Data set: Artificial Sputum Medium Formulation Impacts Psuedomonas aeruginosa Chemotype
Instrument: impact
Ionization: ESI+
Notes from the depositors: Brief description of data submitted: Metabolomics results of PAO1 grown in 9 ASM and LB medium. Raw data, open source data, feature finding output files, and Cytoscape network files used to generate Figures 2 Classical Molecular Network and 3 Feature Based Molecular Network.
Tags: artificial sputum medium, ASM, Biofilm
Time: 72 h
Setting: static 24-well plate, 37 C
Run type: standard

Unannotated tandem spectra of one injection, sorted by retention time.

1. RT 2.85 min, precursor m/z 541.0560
271.031 (999), 156.011 (996), 272.033 (121), 273.027 (71), 157.014 (61), 108.044 (53)

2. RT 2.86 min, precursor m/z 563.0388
293.013 (999), 294.016 (173), 295.012 (104), 271.031 (71), 156.014 (56), 311.026 (55)

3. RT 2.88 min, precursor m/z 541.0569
156.011 (999), 271.031 (864), 272.034 (112), 157.014 (71), 273.028 (62), 108.044 (56)

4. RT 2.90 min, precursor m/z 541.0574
156.011 (999), 271.031 (860), 272.034 (130), 108.044 (119), 157.015 (82), 273.028 (58), 116.026 (54), 156.037 (48), 158.006 (42)

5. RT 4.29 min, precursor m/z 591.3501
278.189 (999), 279.193 (190), 233.132 (108)

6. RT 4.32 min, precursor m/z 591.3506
278.190 (999), 279.193 (201), 233.132 (128)

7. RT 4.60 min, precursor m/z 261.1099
98.977 (999), 158.997 (337), 116.985 (119), 99.979 (63), 177.009 (63), 157.077 (56), 203.145 (49), 120.996 (47), 122.946 (46), 141.019 (45), 106.089 (43)

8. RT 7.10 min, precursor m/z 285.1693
121.014 (999), 137.007 (145), 118.998 (113), 122.015 (85), 123.012 (82), 104.982 (51), 179.000 (51), 243.137 (46), 153.002 (45), 197.013 (43), 82.067 (41)

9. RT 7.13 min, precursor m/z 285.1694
121.013 (999), 137.008 (381), 118.999 (116), 153.004 (95), 203.090 (80), 122.015 (77), 123.013 (66), 138.005 (42)

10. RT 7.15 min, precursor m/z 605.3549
285.170 (999), 303.181 (407), 286.173 (229), 203.092 (181), 525.901 (174), 325.155 (114), 204.092 (111), 526.896 (90), 304.184 (86), 125.094 (85), 136.065 (85), 560.319 (82), 336.122 (79), 210.077 (76), 363.145 (74), 327.144 (73), 205.080 (71), 462.324 (71), 169.116 (70), 230.073 (70), 269.088 (70), 381.111 (69), 123.041 (67), 139.079 (67), 229.009 (67), 311.126 (67), 548.221 (67), 399.274 (66), 545.919 (66), 236.062 (64), 295.233 (63), 143.122 (61), 151.111 (60), 566.942 (60), 184.071 (58), 232.083 (58)

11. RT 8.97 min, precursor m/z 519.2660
519.262 (999), 364.181 (91), 301.214 (51), 197.130 (45), 232.058 (41), 291.174 (37), 420.242 (36), 247.110 (30), 437.115 (30), 101.058 (30), 482.404 (30), 138.073 (28), 255.040 (28), 89.062 (26), 253.178 (26), 384.169 (26)

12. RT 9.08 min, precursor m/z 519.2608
519.263 (999), 186.993 (49), 237.035 (38), 505.944 (38), 176.082 (32), 307.106 (31), 261.071 (30), 422.274 (29), 517.361 (29), 116.992 (26), 119.088 (26), 420.238 (26), 503.292 (26), 261.145 (26), 255.039 (25), 184.133 (24), 499.270 (24), 130.159 (24), 207.100 (24), 301.042 (24)

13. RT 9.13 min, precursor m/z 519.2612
519.261 (999), 364.181 (74), 239.166 (39), 184.886 (38), 226.969 (38), 459.170 (35), 341.295 (34), 187.000 (33), 113.062 (31), 298.348 (31), 316.948 (31), 139.075 (30), 377.293 (30), 407.205 (30), 483.278 (30), 229.030 (29), 263.866 (29), 473.387 (29), 115.097 (29), 254.045 (29), 363.184 (29), 265.175 (28), 285.150 (28), 301.239 (28), 324.328 (28), 251.135 (27)

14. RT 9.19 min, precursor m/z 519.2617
519.261 (999), 364.178 (53), 295.146 (39), 307.103 (32), 104.992 (31), 324.229 (30), 504.540 (30), 517.318 (28), 97.066 (28), 151.072 (28), 243.156 (27), 319.152 (27), 251.150 (27), 393.126 (27), 377.269 (26), 455.484 (26), 209.076 (25), 157.083 (24), 186.988 (24), 299.139 (24), 151.018 (24), 278.193 (23), 281.055 (23), 359.289 (23)

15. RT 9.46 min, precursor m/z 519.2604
519.261 (999), 364.170 (41), 104.994 (32), 188.085 (20), 239.095 (20), 253.107 (20), 153.050 (19), 463.325 (19), 328.192 (19), 135.035 (19), 307.106 (18), 197.079 (18), 275.105 (18), 123.044 (17), 308.114 (17), 419.234 (17), 195.035 (17), 264.270 (17), 265.252 (17), 191.185 (16), 363.172 (16), 517.285 (16)

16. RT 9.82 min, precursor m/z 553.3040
553.305 (999), 551.632 (257), 419.236 (47), 363.171 (33), 364.178 (30), 420.237 (25), 550.638 (25), 551.388 (17), 510.288 (17), 184.887 (15), 251.042 (15), 153.093 (14), 253.102 (13), 307.110 (13), 299.345 (12), 511.305 (12), 127.145 (12), 195.121 (11), 311.267 (11), 443.212 (11), 238.040 (10)

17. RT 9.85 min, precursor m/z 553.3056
551.634 (999), 553.306 (569), 363.176 (129), 550.629 (87), 510.285 (77), 233.065 (55), 414.274 (50), 307.148 (48), 254.047 (45), 199.131 (44), 232.061 (43), 118.085 (40)

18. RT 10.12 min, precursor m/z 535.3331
363.172 (999), 497.279 (708), 307.108 (534), 419.235 (396), 364.176 (285), 251.048 (178), 498.285 (132), 420.239 (115), 282.279 (100), 308.117 (88), 475.298 (79), 441.220 (54), 365.182 (52), 252.050 (47), 299.306 (45)

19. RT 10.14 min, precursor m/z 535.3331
363.171 (999), 497.280 (540), 307.109 (444), 419.234 (288), 251.047 (222), 364.176 (216), 475.299 (101), 498.285 (91), 308.112 (91), 441.216 (84), 420.240 (82), 282.278 (43)

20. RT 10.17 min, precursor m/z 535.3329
363.171 (999), 497.279 (369), 307.108 (354), 419.234 (220), 364.176 (200), 251.046 (122), 282.279 (84), 475.298 (79), 308.112 (64), 498.286 (59), 420.238 (55), 441.216 (53)

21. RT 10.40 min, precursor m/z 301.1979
301.198 (999), 121.100 (112), 189.083 (84), 255.158 (84), 137.096 (69), 156.039 (56), 180.016 (54), 91.056 (53), 159.060 (50), 186.215 (47)

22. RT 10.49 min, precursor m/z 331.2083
331.210 (999), 99.047 (124), 329.189 (121), 329.233 (86), 127.053 (81), 215.131 (71), 313.209 (70), 119.086 (69), 172.092 (64), 158.154 (59), 71.049 (58), 227.200 (50), 275.124 (49)

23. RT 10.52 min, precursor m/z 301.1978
301.198 (999), 240.232 (97), 113.065 (81), 209.149 (71), 109.100 (66), 165.093 (66), 152.062 (58), 124.079 (52)

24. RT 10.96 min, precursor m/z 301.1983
301.198 (999), 255.157 (179), 71.054 (62), 116.071 (56), 200.197 (51), 100.078 (47), 191.109 (47), 216.099 (46)

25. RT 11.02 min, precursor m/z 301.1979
301.199 (999), 117.070 (105), 217.122 (66), 107.074 (61), 155.139 (56), 215.087 (56), 197.114 (54), 255.157 (52)

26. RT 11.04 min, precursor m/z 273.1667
273.166 (999), 232.061 (140), 175.016 (61), 231.117 (50), 193.127 (48)

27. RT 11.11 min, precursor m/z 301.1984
301.197 (999), 255.160 (66), 257.014 (65), 179.071 (59), 214.114 (52), 123.077 (49)

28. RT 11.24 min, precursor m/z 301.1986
301.197 (999), 159.117 (96), 186.123 (89), 224.245 (71), 284.297 (60), 155.084 (59), 228.228 (59), 299.215 (55)

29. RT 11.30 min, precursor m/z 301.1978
301.198 (999), 255.156 (107), 159.113 (82), 121.089 (49)

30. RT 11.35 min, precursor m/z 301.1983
301.199 (999), 117.072 (89), 254.100 (59), 271.206 (55), 98.104 (51), 199.091 (50), 157.081 (44), 185.079 (44)

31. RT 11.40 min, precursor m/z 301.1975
301.198 (999), 196.118 (61), 100.116 (53), 157.083 (50), 173.082 (49), 117.071 (46), 243.131 (45), 143.073 (38)

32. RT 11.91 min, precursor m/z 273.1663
273.167 (999), 232.061 (148), 124.089 (74), 233.069 (71), 213.012 (67), 231.144 (66), 148.111 (63), 123.116 (58), 255.153 (58), 144.993 (53), 241.230 (53), 168.090 (51)

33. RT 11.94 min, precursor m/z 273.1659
273.166 (999), 232.063 (133), 271.088 (107), 218.192 (67), 212.075 (63), 157.092 (61), 102.010 (56), 88.077 (51), 212.197 (50), 85.030 (49)

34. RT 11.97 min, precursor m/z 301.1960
301.197 (999), 144.106 (105), 255.160 (86), 117.070 (70), 124.109 (67), 120.101 (58), 146.095 (56), 131.087 (52), 171.096 (52)

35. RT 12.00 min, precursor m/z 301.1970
301.197 (999), 117.072 (97), 255.151 (88), 197.109 (68), 240.232 (65), 223.161 (53)

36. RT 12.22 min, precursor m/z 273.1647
273.165 (999), 232.060 (282), 233.060 (122), 234.055 (63), 230.141 (52)

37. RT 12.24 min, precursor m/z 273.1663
273.167 (999), 232.059 (156), 231.159 (67), 215.123 (55), 234.079 (49), 124.043 (46), 146.987 (45)

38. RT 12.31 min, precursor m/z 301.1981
301.197 (999), 215.127 (64), 136.110 (55), 210.013 (50), 255.132 (43), 117.073 (40)

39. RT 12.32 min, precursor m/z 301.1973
301.199 (999), 255.155 (81), 157.078 (80), 221.132 (65), 162.042 (64), 168.067 (64), 117.068 (52), 151.114 (47)

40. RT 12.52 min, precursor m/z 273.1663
273.165 (999), 232.060 (821), 144.993 (131), 88.076 (105), 159.069 (67), 157.116 (58), 190.971 (54), 172.064 (49), 173.986 (49), 212.029 (44)
